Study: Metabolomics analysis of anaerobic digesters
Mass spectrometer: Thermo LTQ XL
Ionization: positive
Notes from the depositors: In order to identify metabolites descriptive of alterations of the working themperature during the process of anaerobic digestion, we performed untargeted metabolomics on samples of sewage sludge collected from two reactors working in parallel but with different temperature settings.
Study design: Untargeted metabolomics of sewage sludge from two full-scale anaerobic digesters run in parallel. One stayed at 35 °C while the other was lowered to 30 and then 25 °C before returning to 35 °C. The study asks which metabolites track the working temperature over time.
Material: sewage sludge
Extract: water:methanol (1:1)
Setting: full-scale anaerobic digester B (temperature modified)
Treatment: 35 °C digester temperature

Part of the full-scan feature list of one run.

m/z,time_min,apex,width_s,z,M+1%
488.230,8.39,1.5e4,8,-,-
469.778,8.39,1.4e4,9,-,-
585.408,8.39,8.3e3,5,-,-
181.028,8.41,9.5e4,36,-,-
441.737,8.41,1.8e4,12,2,54
117.113,8.41,1.3e4,15,-,-
494.324,8.41,1.1e4,10,-,-
105.042,8.42,1.2e4,21,-,-
500.830,8.42,9.7e3,6,-,-
79.989,8.44,3.5e5,7,-,-
64.015,8.44,2.9e5,4,-,-
286.120,8.44,3.4e4,52,-,-
330.264,8.44,2.2e4,4,-,-
475.798,8.44,1.8e4,9,-,-
454.288,8.44,8.3e3,8,-,-
235.074,8.45,4.8e4,37,-,-
491.792,8.45,1.4e4,17,-,-
685.485,8.45,1.0e4,9,-,-
231.170,8.47,1.9e5,12,1,9
489.314,8.47,9.9e4,15,2,57
205.097,8.47,2.6e4,10,-,-
288.120,8.47,1.3e4,12,-,-
593.201,8.47,1.2e4,8,-,-
515.835,8.47,1.2e4,6,-,-
130.159,8.48,3.1e5,7,-,-
499.778,8.48,3.9e4,18,-,-
502.256,8.48,1.6e4,10,-,-
486.264,8.48,1.6e4,12,-,-
158.012,8.48,1.4e4,17,-,-
306.263,8.48,1.2e4,44,-,-
480.799,8.48,1.1e4,5,-,-
166.116,8.48,1.1e4,5,-,-
544.807,8.48,9.5e3,22,-,-
401.275,8.48,8.7e3,9,-,-
146.980,8.48,8.5e3,13,-,-
391.284,8.50,1.3e4,94,-,-
164.125,8.50,1.2e4,7,-,-
453.285,8.51,5.1e4,16,2,39
126.127,8.51,1.1e4,13,-,-
476.758,8.51,1.1e4,16,-,-
513.804,8.51,1.0e4,15,-,-
64.015,8.53,3.4e5,7,-,-
532.255,8.53,1.6e4,14,-,-
269.097,8.53,9.9e3,10,-,-
286.137,8.53,9.6e3,8,-,-
553.208,8.53,9.1e3,13,-,-
166.086,8.54,2.6e5,9,1,6
74.096,8.54,1.8e5,30,-,-
511.326,8.54,9.3e4,18,2,50
463.749,8.54,1.9e4,9,-,-
79.989,8.56,3.4e5,12,-,-
164.106,8.56,6.2e4,14,-,-
521.791,8.56,5.0e4,16,2,57
475.800,8.56,2.8e4,13,-,-
325.073,8.56,2.6e4,16,-,-
485.762,8.56,2.1e4,22,-,-
146.094,8.56,1.7e4,14,-,-
164.122,8.56,1.2e4,4,-,-
99.091,8.56,1.0e4,12,-,-
97.075,8.56,9.0e3,9,-,-
314.280,8.57,2.0e4,4,-,-
496.228,8.57,1.1e4,6,-,-
524.268,8.57,1.1e4,15,-,-
120.080,8.57,9.4e3,9,-,-
532.758,8.57,9.1e3,7,-,-
498.314,8.59,1.1e4,12,-,-
222.152,8.59,8.3e3,15,-,-
475.298,8.60,5.0e4,17,-,-
81.987,8.60,1.5e4,9,-,-
466.293,8.62,1.8e4,28,-,-
104.992,8.62,1.7e4,20,-,-
486.265,8.62,1.5e4,7,-,-
182.031,8.62,8.6e3,28,-,-
543.805,8.63,3.6e4,18,-,-
510.318,8.63,2.2e4,11,-,-
488.306,8.65,2.2e4,8,-,-
330.042,8.65,2.1e4,18,-,-
554.270,8.65,1.5e4,9,-,-
533.339,8.66,8.5e4,17,2,53
126.021,8.66,4.7e4,21,-,-
332.217,8.66,2.2e4,8,-,-
117.113,8.66,2.2e4,20,-,-
340.196,8.66,1.1e4,9,-,-
60.044,8.68,2.8e5,4,-,-
497.311,8.68,5.5e4,15,2,54
286.121,8.68,3.6e4,16,-,-
507.775,8.68,2.3e4,18,2,61
350.068,8.68,2.0e4,11,-,-
143.048,8.68,1.5e4,10,-,-
123.094,8.68,1.3e4,5,-,-
288.120,8.68,1.1e4,8,-,-
544.306,8.69,2.7e4,7,-,-
316.223,8.69,1.9e4,17,-,-
530.290,8.69,1.6e4,16,-,-
535.818,8.69,1.0e4,8,-,-
556.355,8.71,1.6e4,20,-,-
324.061,8.71,8.9e3,11,-,-
124.087,8.72,9.1e3,5,-,-
132.101,8.74,2.6e5,4,-,-
565.817,8.74,3.4e4,15,2,62
